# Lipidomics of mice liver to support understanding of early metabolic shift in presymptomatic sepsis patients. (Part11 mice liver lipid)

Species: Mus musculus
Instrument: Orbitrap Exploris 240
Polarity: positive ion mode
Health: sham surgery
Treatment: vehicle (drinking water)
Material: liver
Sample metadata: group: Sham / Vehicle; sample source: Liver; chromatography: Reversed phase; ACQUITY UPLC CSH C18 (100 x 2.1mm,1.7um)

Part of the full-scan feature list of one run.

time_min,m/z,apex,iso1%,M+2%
13.34,780.465,5.1e5,-,-
13.34,814.603,5.0e5,67,-
13.34,626.514,4.8e5,-,-
13.34,783.690,4.3e5,129,-
13.34,1184.125,4.3e5,-,-
13.34,819.493,4.2e5,-,-
13.34,788.800,4.1e5,-,-
13.34,1198.385,3.8e5,-,-
13.34,843.120,3.7e5,-,-
13.34,783.801,3.7e5,-,-
13.34,881.651,3.6e5,-,-
13.34,1169.614,3.5e5,-,-
13.34,848.508,3.4e5,-,-
13.34,794.921,3.3e5,209,-
13.34,796.699,3.2e5,-,-
13.34,816.156,3.2e5,-,-
13.34,827.496,2.8e5,-,-
13.34,919.673,2.7e5,-,-
13.35,792.029,6.3e5,-,-
13.35,805.096,6.3e5,-,-
13.35,746.555,6.1e5,-,-
13.35,770.901,6.0e5,-,-
13.35,837.741,5.6e5,-,-
13.35,779.129,5.6e5,-,-
13.35,686.572,5.1e5,-,-
13.35,817.481,5.0e5,-,-
13.35,973.721,4.8e5,-,-
13.35,785.360,4.8e5,-,-
13.35,832.501,4.8e5,-,-
13.35,775.683,4.7e5,-,-
13.35,824.609,4.3e5,-,-
13.35,893.666,3.9e5,-,-
13.35,707.500,3.8e5,-,-
13.35,803.148,3.7e5,-,-
13.35,822.715,3.5e5,-,-
13.35,861.505,3.4e5,-,-
13.35,830.362,3.4e5,-,-
13.36,565.567,9.8e5,42,-
13.36,638.656,8.2e5,51,-
13.36,908.238,7.6e5,85,72
13.36,813.042,4.7e5,-,-
13.36,973.924,4.5e5,-,-
13.36,833.949,4.3e5,-,-
13.36,1212.897,4.3e5,-,-
13.36,908.672,4.3e5,-,-
13.36,790.363,4.2e5,-,-
13.36,800.036,4.1e5,-,-
13.36,824.161,2.9e5,-,-
13.36,852.125,2.9e5,-,-
13.37,802.632,1.4e6,45,-
13.37,798.256,5.0e5,-,-
13.37,812.099,4.9e5,-,-
13.37,997.141,4.3e5,-,-
13.37,777.239,4.2e5,-,-
13.37,778.684,4.0e5,-,-
13.37,1227.406,3.9e5,-,-
13.37,974.327,3.8e5,-,-
13.37,749.554,3.6e5,-,-
13.37,775.464,3.5e5,-,-
13.37,799.807,3.3e5,-,-
13.37,985.330,2.9e5,-,-
13.37,985.530,2.9e5,-,-
13.37,824.448,2.7e5,-,-
13.37,822.494,2.7e5,-,-
13.38,1100.267,1.6e6,106,109
13.38,748.622,9.3e5,42,-
13.38,985.731,5.6e5,-,-
13.38,782.131,5.3e5,-,-
13.38,653.511,4.3e5,-,-
13.38,759.225,4.2e5,-,-
13.38,648.557,4.2e5,-,-
13.38,843.963,4.1e5,-,-
13.38,820.937,3.8e5,-,-
13.38,997.341,3.7e5,-,-
13.38,837.498,3.7e5,-,-
13.38,853.636,3.4e5,-,-
13.38,985.933,3.2e5,-,-
13.38,717.538,3.1e5,-,-
13.38,786.601,3.0e5,-,-
13.38,1169.866,2.1e5,-,-
13.39,1135.254,1.7e6,-,-
13.39,1191.316,9.6e5,109,71
13.39,1008.747,7.5e5,-,-
13.39,822.639,6.3e5,63,-
13.39,840.651,5.7e5,51,-
13.39,846.625,5.2e5,-,-
13.39,1051.155,4.5e5,65,-
13.39,824.280,4.2e5,-,-
13.39,831.610,4.1e5,-,-
13.39,1163.283,3.6e5,-,-
13.39,1050.154,3.6e5,-,-
13.39,523.451,3.5e5,-,-
13.39,1049.154,3.3e5,-,-
13.39,1242.169,3.1e5,-,-
13.39,807.593,3.1e5,-,-
13.39,1008.548,3.1e5,-,-
13.39,1256.428,3.0e5,-,-
13.39,802.971,2.8e5,-,-
13.39,1227.908,2.4e5,-,-
13.39,1241.918,2.4e5,117,-
13.39,1020.156,2.3e5,-,-
13.39,1178.294,2.1e5,-,-
13.39,725.688,2.0e5,-,-
13.39,838.621,1.9e5,-,-
13.40,804.591,1.9e6,49,-
13.40,799.668,1.4e6,-,-
13.40,667.527,1.3e6,34,-
13.40,1072.234,1.0e6,98,89
13.40,662.572,1.0e6,51,-
13.40,780.591,9.3e5,57,-
13.40,1190.316,7.3e5,-,-
13.40,683.501,6.2e5,50,-
13.40,1086.249,5.1e5,94,95
13.40,1197.220,5.1e5,66,-
13.40,614.551,4.8e5,38,-
13.40,1020.358,4.6e5,-,-
13.40,758.222,4.2e5,-,-
13.40,690.603,4.1e5,-,-
13.40,1008.950,3.8e5,-,-
13.40,996.940,3.3e5,-,-
13.40,1020.558,3.1e5,-,-
13.40,1270.937,3.0e5,-,-
13.40,586.520,2.9e5,-,-
13.40,853.469,2.7e5,-,-
13.40,862.635,2.5e5,91,-
13.40,1065.132,2.4e5,-,-
13.40,834.288,2.3e5,-,-
13.40,563.444,2.3e5,-,-
13.40,927.890,2.2e5,-,-
13.41,744.206,8.2e5,74,52
13.41,1043.976,3.5e5,-,-
13.41,1020.761,3.5e5,-,-
13.41,843.797,3.5e5,-,-
13.41,368.425,3.5e5,-,-
13.41,938.899,3.4e5,-,-
13.41,826.571,3.3e5,-,-
13.41,1031.765,3.2e5,-,-
13.41,1032.366,3.1e5,-,-
13.41,1285.447,2.7e5,-,-
13.41,804.490,2.6e5,-,-
13.41,950.506,2.4e5,-,-
13.41,872.647,2.4e5,152,-
13.42,924.270,1.1e6,87,79
13.42,1031.966,4.2e5,-,-
13.42,1032.166,3.2e5,-,-
13.42,1299.960,3.1e5,-,-
13.42,1253.283,3.1e5,-,-
13.42,793.252,3.0e5,-,-
13.42,649.517,2.6e5,-,-
13.42,282.905,2.0e5,-,-
13.42,666.578,1.8e5,-,-
13.44,866.666,3.7e5,50,-
13.44,1285.699,3.0e5,-,-
13.44,1055.182,3.0e5,-,-
13.44,882.325,2.5e5,102,-
13.44,1054.983,2.4e5,-,-
13.44,1300.212,2.2e5,-,-
13.44,1314.973,1.9e5,-,-
13.44,717.682,1.9e5,-,-
13.45,848.272,3.7e5,-,-
13.45,1066.992,3.0e5,-,-
13.45,901.840,2.7e5,-,-
13.45,1043.372,2.6e5,-,-
13.45,750.707,2.0e5,-,-
13.45,1328.981,2.0e5,-,-
13.45,1314.720,2.0e5,-,-
13.46,288.922,6.5e5,-,-
13.46,1066.791,4.2e5,-,-
13.46,1078.599,3.2e5,-,-
13.46,850.272,2.8e5,73,-
13.46,1078.800,2.7e5,-,-
13.46,882.492,2.7e5,-,-
13.46,1055.585,2.5e5,-,-
13.47,774.636,8.1e5,45,-
13.47,1090.408,3.2e5,-,-
13.47,1067.192,3.1e5,-,-
13.47,892.334,2.8e5,-,-
13.47,901.668,2.5e5,106,-
13.47,775.723,2.4e5,-,-
13.47,911.345,2.2e5,76,-
13.47,1090.009,2.2e5,-,-
13.47,1329.231,2.2e5,-,-
13.47,792.164,2.2e5,-,-
13.47,1079.003,2.2e5,-,-
13.47,760.462,1.8e5,-,-
13.48,786.307,1.8e6,67,54
13.48,1005.166,1.0e6,82,85
13.48,580.567,5.2e5,35,-
13.48,686.441,3.9e5,-,-
13.48,602.548,3.9e5,-,-
13.48,1078.400,3.1e5,-,-
13.48,1113.425,2.6e5,-,-
13.48,1102.018,2.4e5,-,-
13.48,767.148,2.4e5,-,-
13.48,1090.207,2.4e5,-,-
13.48,783.874,2.4e5,-,-
13.48,1089.807,2.3e5,-,-
13.48,562.556,2.2e5,-,-
13.48,921.186,2.2e5,-,-
13.48,911.513,2.1e5,-,-
